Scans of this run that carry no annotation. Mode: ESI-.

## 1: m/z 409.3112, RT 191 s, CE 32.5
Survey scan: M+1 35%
87.9590[3] 92.1009[4] 188.0687[4] 253.2426[5] 267.9483[4] 352.1355[4] 363.7082[4] 409.3110[100]

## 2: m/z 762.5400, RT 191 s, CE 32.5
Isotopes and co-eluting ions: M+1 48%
58.0136[5] 61.9869[100] 78.9577[13] 168.0419[8] 227.2010[16] 235.0588[6] 253.2177[10] 283.0162[7] 384.9177[6] 624.5418[6]

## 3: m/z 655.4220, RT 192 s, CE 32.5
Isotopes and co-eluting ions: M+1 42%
59.0123[87] 74.0821[9] 87.0438[13] 92.1013[49] 143.1260[12] 205.1584[16] 277.1808[100] 347.2225[36] 437.2560[62] 655.4209[40]

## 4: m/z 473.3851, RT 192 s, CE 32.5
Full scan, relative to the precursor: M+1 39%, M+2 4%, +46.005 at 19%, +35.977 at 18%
50.0792[6] 76.0356[8] 92.1007[10] 114.8379[10] 219.0874[34] 387.2762[28] 457.3551[28] 473.3846[100]

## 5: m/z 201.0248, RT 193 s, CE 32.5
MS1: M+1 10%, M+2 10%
59.0124[100] 92.0988[5] 92.1045[4] 99.9242[4] 157.0349[5] 159.0144[3] 201.0251[19]

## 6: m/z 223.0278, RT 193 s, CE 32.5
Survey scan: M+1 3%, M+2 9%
54.9780[1] 59.0123[2] 74.9894[4] 92.0990[3] 117.0083[2] 149.0081[3] 157.0415[2] 223.0278[100]

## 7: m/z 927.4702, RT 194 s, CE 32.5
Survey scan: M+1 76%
92.0986[100] 209.1528[38] 213.9516[37] 243.2452[37] 287.9447[43] 420.1646[37]

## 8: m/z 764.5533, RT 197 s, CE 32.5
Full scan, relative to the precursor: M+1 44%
59.0123[7] 61.9869[100] 78.9576[16] 92.0972[3] 92.1025[5] 168.0420[10] 227.2014[44] 255.2330[41] 687.5450[5] 690.5430[5]

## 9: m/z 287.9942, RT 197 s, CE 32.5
59.0124[100] 92.0974[15] 92.1034[16] 264.7150[8]

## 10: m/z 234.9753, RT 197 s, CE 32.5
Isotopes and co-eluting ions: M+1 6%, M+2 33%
59.0124[100] 148.9377[3] 207.9513[6]

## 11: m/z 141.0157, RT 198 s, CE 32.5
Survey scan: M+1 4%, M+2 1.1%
59.0124[100]

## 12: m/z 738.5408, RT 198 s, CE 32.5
78.9574[39] 92.0991[53] 168.0422[45] 279.2331[100] 280.3152[17] 317.3074[16] 393.7297[18] 557.3710[17] 688.5494[38] 705.7704[16]

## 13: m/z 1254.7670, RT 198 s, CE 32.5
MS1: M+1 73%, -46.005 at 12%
92.1008[100] 153.1107[17] 258.1889[18] 372.0684[19] 406.9393[19] 816.7484[18]

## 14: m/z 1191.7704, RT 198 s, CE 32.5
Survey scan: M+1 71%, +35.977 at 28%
205.1601[42] 221.1537[100] 277.1812[69] 389.2335[25] 533.2740[28] 607.3981[42] 697.4340[27] 751.4397[46] 915.5978[69] 969.6141[55]

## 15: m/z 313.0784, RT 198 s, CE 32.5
52.9973[4] 74.9893[17] 91.0206[100] 92.0977[11] 92.1036[8] 189.8239[6] 309.2436[5]

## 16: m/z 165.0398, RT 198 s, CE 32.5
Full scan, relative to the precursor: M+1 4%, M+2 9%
74.9893[9] 91.0205[3] 121.0284[7] 149.0084[100] 165.0400[19]

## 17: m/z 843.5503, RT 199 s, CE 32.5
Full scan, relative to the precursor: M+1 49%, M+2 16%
59.0123[5] 61.9869[100] 92.1014[7] 255.2321[8] 256.2365[9] 303.2319[7] 304.2366[12] 305.2394[7]

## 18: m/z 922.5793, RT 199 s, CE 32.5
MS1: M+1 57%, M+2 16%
68.0913[9] 92.1007[39] 141.0157[100] 191.0966[9] 235.1947[10] 284.2976[9] 490.4801[12] 671.9839[12]

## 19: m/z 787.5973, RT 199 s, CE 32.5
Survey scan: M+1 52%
78.9574[100] 89.9832[13] 92.1006[51] 151.0261[14] 168.0419[100] 242.9582[17] 391.7348[17] 453.2006[16] 454.4684[15] 713.5633[86]

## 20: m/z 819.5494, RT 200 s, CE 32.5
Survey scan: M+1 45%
61.9869[100] 92.0973[6] 92.1039[6] 255.2328[12] 256.2364[7] 257.2390[4] 279.2330[18] 280.2356[21] 281.2401[8] 304.2364[4]

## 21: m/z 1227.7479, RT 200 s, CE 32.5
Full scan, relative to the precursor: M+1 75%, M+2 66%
92.1021[100] 126.9805[27] 217.8807[26] 221.1547[40] 346.8730[28] 370.0591[29] 860.0923[31]

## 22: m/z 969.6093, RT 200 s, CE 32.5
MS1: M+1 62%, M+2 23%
71.0126[67] 92.0982[100] 92.1040[89] 116.9132[51] 126.9919[59] 350.1025[50] 492.5681[61] 509.3262[56] 525.4498[71] 724.2552[66]

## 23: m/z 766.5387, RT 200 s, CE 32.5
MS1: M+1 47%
92.1019[52] 232.2057[14] 255.2328[80] 303.2338[100]

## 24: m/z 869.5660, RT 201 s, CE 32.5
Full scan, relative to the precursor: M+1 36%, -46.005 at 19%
61.9869[100] 74.1021[12] 127.1631[14] 176.1615[13] 228.9724[11] 314.1949[13] 325.7929[13] 610.8112[15] 793.0055[16]

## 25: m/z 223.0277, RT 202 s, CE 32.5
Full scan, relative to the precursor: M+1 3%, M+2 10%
59.0122[2] 74.9893[5] 83.0652[1] 92.0981[3] 92.1043[2] 93.0000[2] 103.0568[1] 149.0084[4] 206.9974[3] 223.0278[100]

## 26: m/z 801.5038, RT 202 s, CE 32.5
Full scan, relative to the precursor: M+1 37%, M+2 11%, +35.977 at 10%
101.1257[54] 162.7943[67] 220.9546[60] 232.9379[59] 234.8541[57] 255.2327[100] 303.2305[70] 306.3107[61] 517.1675[66] 599.9838[57]

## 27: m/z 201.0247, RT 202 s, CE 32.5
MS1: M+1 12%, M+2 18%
59.0123[100] 157.0338[9] 201.0254[13]

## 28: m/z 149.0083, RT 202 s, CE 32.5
62.0299[3] 65.0130[5] 65.0791[4] 74.9893[4] 92.1007[11] 111.9997[3] 115.0406[3] 149.0083[100]

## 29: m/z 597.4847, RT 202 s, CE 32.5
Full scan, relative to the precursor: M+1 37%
61.9869[100] 92.1028[19] 182.1840[11] 378.0916[10]

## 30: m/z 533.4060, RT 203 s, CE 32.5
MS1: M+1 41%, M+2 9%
59.0124[100] 92.0999[7] 211.0788[3] 219.0870[15] 267.9126[4] 387.2763[14] 393.3487[4] 457.3543[14] 473.3856[59] 523.1462[4]

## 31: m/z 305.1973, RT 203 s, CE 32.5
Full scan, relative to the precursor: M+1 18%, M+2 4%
59.0122[9] 168.0712[7] 219.0873[100] 270.1842[6] 289.1666[39] 305.1972[84]

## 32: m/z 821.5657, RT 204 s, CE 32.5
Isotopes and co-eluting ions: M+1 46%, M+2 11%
61.9869[100] 92.0991[8] 255.2327[10] 256.2358[6] 281.2485[18] 282.2519[15] 283.2546[8] 284.2574[3]

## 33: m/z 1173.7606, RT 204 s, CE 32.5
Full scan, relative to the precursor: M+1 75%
92.0976[19] 92.1035[23] 257.1546[56] 326.7213[12] 387.2186[14] 605.3767[13] 646.5676[12] 1053.7771[13] 1091.9064[12] 1173.7637[100]

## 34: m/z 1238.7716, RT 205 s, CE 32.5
92.0978[100] 92.1038[50] 507.0794[35] 1205.3059[33]

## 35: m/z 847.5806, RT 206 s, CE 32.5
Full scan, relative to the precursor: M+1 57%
61.9869[100] 76.9723[6] 92.1011[27] 280.2342[8] 281.2463[10] 355.1965[6] 397.2228[6] 560.5439[6] 718.1663[7] 844.5578[8]

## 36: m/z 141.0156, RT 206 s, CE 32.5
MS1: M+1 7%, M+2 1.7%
59.0123[100]

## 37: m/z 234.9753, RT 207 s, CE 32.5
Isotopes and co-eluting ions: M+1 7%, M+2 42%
59.0124[100] 207.9515[6]

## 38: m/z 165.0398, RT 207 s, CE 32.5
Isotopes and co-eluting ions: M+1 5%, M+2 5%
74.9893[6] 79.9555[4] 91.0205[5] 92.1003[10] 149.0084[100] 165.0399[19]

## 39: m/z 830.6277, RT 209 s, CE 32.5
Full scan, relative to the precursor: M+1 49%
59.0124[11] 78.9577[3] 92.0980[7] 92.1041[4] 281.2486[100] 303.2328[8] 331.2652[4] 492.3461[5] 494.3588[3] 756.5960[7]

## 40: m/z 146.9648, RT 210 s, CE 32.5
61.9869[100]

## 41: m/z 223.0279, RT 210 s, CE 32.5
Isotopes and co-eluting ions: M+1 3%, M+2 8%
59.0122[8] 61.9868[9] 71.0321[2] 74.9892[5] 92.1017[7] 118.1385[3] 141.0163[3] 149.0084[4] 178.1360[3] 223.0277[100]

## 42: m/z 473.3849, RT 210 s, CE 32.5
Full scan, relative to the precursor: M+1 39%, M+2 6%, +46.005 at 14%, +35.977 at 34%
217.8544[10] 218.1901[11] 219.0878[33] 283.0714[13] 295.3567[12] 365.9525[11] 387.2756[28] 457.3546[53] 464.2603[12] 473.3846[100]

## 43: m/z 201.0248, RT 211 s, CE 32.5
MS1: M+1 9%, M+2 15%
59.0124[100] 92.1015[4] 157.0345[8] 201.0249[14]

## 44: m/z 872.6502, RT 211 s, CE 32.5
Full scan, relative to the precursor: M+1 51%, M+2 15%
61.9869[100] 78.9577[14] 92.1003[11] 140.9337[8] 168.0408[11] 323.9890[8] 501.8655[8] 766.9470[9]

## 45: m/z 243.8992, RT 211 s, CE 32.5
61.9869[100] 115.9196[6] 151.9123[3] 197.9059[31] 243.8996[13]

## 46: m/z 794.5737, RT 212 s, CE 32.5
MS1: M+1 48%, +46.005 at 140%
57.0834[21] 92.1012[28] 108.8616[26] 167.0743[24] 281.2492[100] 283.2650[50] 331.2634[84] 384.8264[25]

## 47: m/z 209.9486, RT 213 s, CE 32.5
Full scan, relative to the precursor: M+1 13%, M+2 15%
61.9869[100] 92.1010[4] 209.9486[45]

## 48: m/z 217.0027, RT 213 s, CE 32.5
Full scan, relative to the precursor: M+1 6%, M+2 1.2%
59.0123[100] 61.9869[49] 170.8865[23] 174.9915[39] 217.0028[20]

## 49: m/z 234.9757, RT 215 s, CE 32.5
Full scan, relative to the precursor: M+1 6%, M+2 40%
59.0124[100] 148.9378[4] 207.9518[6]

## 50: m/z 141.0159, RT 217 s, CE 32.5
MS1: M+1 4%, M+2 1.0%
59.0124[100]

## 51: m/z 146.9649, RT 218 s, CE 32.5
61.9869[100]

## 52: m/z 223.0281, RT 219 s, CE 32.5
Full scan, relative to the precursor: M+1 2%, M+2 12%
59.0121[12] 61.9869[32] 223.0276[100]

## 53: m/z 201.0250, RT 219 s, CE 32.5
59.0123[100] 61.9869[6] 157.0345[7] 201.0249[15]

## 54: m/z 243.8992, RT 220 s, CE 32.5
61.9869[100] 115.9192[5] 151.9124[3] 197.9057[32] 243.8985[16]

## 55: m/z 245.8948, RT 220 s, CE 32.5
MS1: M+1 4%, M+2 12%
61.9869[100] 199.9012[35] 245.8946[14]

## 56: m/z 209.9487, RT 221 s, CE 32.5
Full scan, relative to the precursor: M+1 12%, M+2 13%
61.9868[100] 209.9483[40]

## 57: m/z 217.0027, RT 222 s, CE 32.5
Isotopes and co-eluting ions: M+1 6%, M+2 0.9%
59.0124[100] 61.9869[66] 170.8866[35] 174.9914[41] 217.0025[21]

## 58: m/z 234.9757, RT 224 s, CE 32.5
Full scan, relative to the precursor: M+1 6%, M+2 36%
59.0123[100] 92.1021[3] 207.9513[5]

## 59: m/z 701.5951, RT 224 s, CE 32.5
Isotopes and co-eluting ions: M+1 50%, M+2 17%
59.0123[100] 82.9474[13] 96.9306[13] 126.9456[13] 166.0442[13] 283.0154[13] 387.2752[33] 641.5714[75]

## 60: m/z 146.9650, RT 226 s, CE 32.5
61.9868[100]

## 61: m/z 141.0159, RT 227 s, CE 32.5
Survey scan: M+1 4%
59.0124[100]

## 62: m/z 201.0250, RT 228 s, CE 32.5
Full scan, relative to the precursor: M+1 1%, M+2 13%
59.0123[100] 61.9869[8] 99.9244[4] 157.0344[7] 159.0145[3] 201.0248[14]

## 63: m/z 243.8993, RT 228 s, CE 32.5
61.9869[100] 115.9195[5] 151.9126[3] 197.9058[29] 243.8991[15]

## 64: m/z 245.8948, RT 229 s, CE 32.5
61.9868[100] 166.0527[3] 167.1848[4] 185.1827[4] 199.9012[28] 245.8949[13]

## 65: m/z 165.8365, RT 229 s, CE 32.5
108.0437[4] 111.0113[3] 150.0082[4] 156.8667[3] 165.8363[100]

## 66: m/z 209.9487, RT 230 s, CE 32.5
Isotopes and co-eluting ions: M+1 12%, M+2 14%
61.9869[100] 209.9484[43]

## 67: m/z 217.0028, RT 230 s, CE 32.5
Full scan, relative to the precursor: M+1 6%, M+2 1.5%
59.0123[100] 61.9868[70] 170.8864[53] 174.9915[39] 217.0029[22]

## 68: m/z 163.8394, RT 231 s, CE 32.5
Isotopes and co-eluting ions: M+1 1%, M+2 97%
69.9348[2] 100.0425[2] 134.0217[3] 135.8772[2] 162.1430[2] 163.8392[100]

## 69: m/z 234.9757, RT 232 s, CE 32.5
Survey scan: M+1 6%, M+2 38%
59.0123[100] 207.9515[6]

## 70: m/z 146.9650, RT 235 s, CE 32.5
61.9868[100]

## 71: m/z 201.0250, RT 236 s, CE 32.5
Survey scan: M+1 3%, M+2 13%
59.0123[100] 61.9870[11] 99.9244[3] 157.0349[9] 159.0138[3] 201.0248[11]

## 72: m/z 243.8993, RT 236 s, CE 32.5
61.9868[100] 115.9193[5] 197.9057[33] 243.8990[14]

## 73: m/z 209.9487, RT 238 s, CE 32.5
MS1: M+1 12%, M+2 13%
61.9869[100] 209.9484[44]

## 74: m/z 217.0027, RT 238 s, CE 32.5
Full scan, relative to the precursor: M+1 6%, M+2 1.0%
59.0124[100] 61.9868[64] 132.9806[4] 170.8863[32] 174.9913[33] 217.0027[17]

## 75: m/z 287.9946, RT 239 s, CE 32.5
59.0124[100] 65.1025[4] 74.4342[3] 103.4414[4] 105.5595[4] 114.8365[4] 132.6778[4] 199.5100[3] 203.9729[13]

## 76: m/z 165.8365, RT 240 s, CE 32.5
83.9255[2] 96.0191[2] 96.0447[2] 105.0133[2] 165.8363[100]

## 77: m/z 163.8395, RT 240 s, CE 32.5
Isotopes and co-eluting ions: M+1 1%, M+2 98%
92.1012[3] 137.9330[2] 158.8883[2] 163.8392[100]

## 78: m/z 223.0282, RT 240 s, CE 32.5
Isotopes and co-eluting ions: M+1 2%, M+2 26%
59.0123[21] 61.9868[24] 70.8963[6] 70.9447[11] 80.9363[5] 141.0155[9] 223.0277[100]

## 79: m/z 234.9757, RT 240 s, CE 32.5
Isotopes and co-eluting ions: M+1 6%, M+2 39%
59.0123[100] 207.9516[5]

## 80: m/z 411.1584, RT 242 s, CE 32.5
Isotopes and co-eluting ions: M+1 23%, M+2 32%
54.9771[87] 73.0632[100] 76.0378[90] 181.8857[90] 399.1244[97]

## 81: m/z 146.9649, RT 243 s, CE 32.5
61.9869[100]

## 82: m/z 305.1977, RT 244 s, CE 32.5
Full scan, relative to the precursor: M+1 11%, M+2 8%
59.0124[19] 72.9026[6] 141.0159[7] 187.9105[7] 219.0878[100] 289.1668[50] 305.1968[84]

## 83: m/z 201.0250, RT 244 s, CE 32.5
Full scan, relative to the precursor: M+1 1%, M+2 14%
59.0123[100] 61.9869[12] 157.0345[10] 201.0244[15]

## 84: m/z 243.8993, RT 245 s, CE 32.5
61.9869[100] 115.9194[3] 197.9057[32] 243.8994[13]

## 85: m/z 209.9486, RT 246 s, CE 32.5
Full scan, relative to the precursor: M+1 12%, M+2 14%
61.9868[100] 209.9483[42]

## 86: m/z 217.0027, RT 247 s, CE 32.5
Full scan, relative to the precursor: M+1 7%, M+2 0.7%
59.0123[100] 61.9869[61] 170.8864[37] 174.9915[39] 217.0027[21]

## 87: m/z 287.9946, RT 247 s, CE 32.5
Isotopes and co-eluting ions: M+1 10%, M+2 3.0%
59.0123[100] 203.9720[9] 227.9727[7] 281.7282[4]

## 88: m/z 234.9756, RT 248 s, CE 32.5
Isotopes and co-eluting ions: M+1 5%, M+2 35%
59.0123[100] 207.9520[6]

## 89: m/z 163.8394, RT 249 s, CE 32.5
65.9969[2] 69.9843[2] 73.6874[2] 80.5434[2] 163.8393[100]

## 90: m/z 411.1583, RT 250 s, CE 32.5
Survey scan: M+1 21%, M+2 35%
59.7626[75] 71.8840[83] 117.5667[85] 118.8704[95] 169.6395[100]

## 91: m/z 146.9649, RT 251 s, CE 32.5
61.9869[100]

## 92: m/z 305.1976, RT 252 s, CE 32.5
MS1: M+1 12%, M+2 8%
59.0124[30] 92.0967[7] 119.9495[7] 141.0155[14] 183.7776[7] 219.0874[100] 289.1646[47] 305.1972[76]

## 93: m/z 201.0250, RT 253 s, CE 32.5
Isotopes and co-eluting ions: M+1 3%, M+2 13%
59.0123[100] 61.9869[11] 99.9243[3] 157.0345[6] 201.0246[13]

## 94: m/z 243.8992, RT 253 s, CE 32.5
61.9869[100] 115.9197[3] 197.9057[30] 243.8989[12]

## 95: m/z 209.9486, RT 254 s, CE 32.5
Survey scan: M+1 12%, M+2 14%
61.9869[100] 209.9483[47]

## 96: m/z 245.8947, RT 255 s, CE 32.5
61.9868[100] 68.9409[4] 92.1024[4] 135.0188[4] 199.9013[35] 245.8948[12]

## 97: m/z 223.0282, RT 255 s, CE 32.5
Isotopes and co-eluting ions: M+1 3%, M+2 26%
59.0123[28] 61.9868[30] 70.9446[11] 106.9459[7] 223.0281[100]

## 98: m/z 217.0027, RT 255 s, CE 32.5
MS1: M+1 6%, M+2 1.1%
59.0123[100] 61.9868[63] 132.9810[3] 170.8865[30] 174.9913[31] 217.0026[14]

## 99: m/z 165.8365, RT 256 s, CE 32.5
59.6375[2] 61.0751[2] 67.2739[2] 107.2021[2] 126.4951[2] 165.8362[100]

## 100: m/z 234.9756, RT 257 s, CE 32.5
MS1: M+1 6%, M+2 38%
59.0123[100] 207.9514[9]

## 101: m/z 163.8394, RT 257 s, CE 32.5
64.9019[1] 74.1062[2] 78.4772[2] 80.7894[2] 154.2781[2] 163.8392[100]

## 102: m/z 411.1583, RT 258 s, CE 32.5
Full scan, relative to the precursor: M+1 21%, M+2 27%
54.8293[88] 65.0136[86] 165.1074[100] 361.0306[94]

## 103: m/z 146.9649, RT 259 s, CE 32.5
61.9869[100]

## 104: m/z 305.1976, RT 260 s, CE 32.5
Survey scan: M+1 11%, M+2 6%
59.0122[30] 92.1005[10] 134.0337[8] 141.0162[17] 219.0875[90] 289.1666[61] 303.3647[9] 305.1967[100]

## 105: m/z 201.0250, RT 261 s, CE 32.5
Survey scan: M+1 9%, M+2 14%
59.0123[100] 61.9870[14] 157.0345[6] 201.0247[16]

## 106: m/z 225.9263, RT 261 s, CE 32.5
58.1909[3] 61.9868[100] 119.6615[3] 192.6037[3] 215.4003[4] 225.9262[22]

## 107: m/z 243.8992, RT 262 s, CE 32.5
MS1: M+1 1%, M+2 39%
61.9869[100] 151.9124[3] 197.9056[29] 243.8988[13]

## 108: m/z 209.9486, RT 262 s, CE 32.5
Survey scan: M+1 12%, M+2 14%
61.9869[100] 209.9484[42]

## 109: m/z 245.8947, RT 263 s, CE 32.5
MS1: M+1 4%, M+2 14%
61.9869[100] 199.9011[24] 245.8954[8]

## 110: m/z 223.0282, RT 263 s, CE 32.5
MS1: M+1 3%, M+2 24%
59.0123[25] 61.9869[29] 71.9180[5] 141.0161[10] 180.9131[5] 184.1945[5] 190.1257[7] 223.0278[100]

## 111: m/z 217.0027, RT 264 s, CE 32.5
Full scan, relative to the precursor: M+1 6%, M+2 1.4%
59.0124[100] 61.9868[70] 170.8866[38] 174.9914[31] 217.0023[17]

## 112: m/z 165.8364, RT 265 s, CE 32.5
56.9605[2] 92.0990[3] 150.0082[3] 165.8363[100]

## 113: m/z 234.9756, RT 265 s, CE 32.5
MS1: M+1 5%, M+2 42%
59.0123[100] 148.9377[3] 207.9518[5]

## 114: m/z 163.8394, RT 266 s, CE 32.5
65.0154[2] 67.8907[2] 110.9805[2] 122.9966[2] 128.0729[2] 163.8391[100]

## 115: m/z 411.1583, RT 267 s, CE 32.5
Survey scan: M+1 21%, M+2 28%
51.3129[59] 67.3168[66] 81.5581[68] 139.2736[84] 215.6240[76] 222.5210[100] 252.4412[82] 263.8958[93]

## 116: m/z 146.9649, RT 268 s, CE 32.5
61.9868[100]

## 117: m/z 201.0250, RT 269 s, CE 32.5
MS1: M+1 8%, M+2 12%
59.0124[100] 61.9869[17] 157.0347[7] 201.0244[17]

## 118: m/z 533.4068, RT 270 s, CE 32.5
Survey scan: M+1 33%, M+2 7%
59.0124[100] 61.9867[20] 92.1023[16] 101.9389[16] 190.7757[18] 219.0891[23] 367.6735[19] 457.3571[17] 468.0767[18] 473.3856[76]

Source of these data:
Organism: Homo sapiens
Instrument: Thermo Q Exactive Orbitrap
Sample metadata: extract: MeOH:MeCN:H2O (5:3:2); material: cultured CD34+-derived reticulocytes; method: lipidomics, negative mode
Dataset: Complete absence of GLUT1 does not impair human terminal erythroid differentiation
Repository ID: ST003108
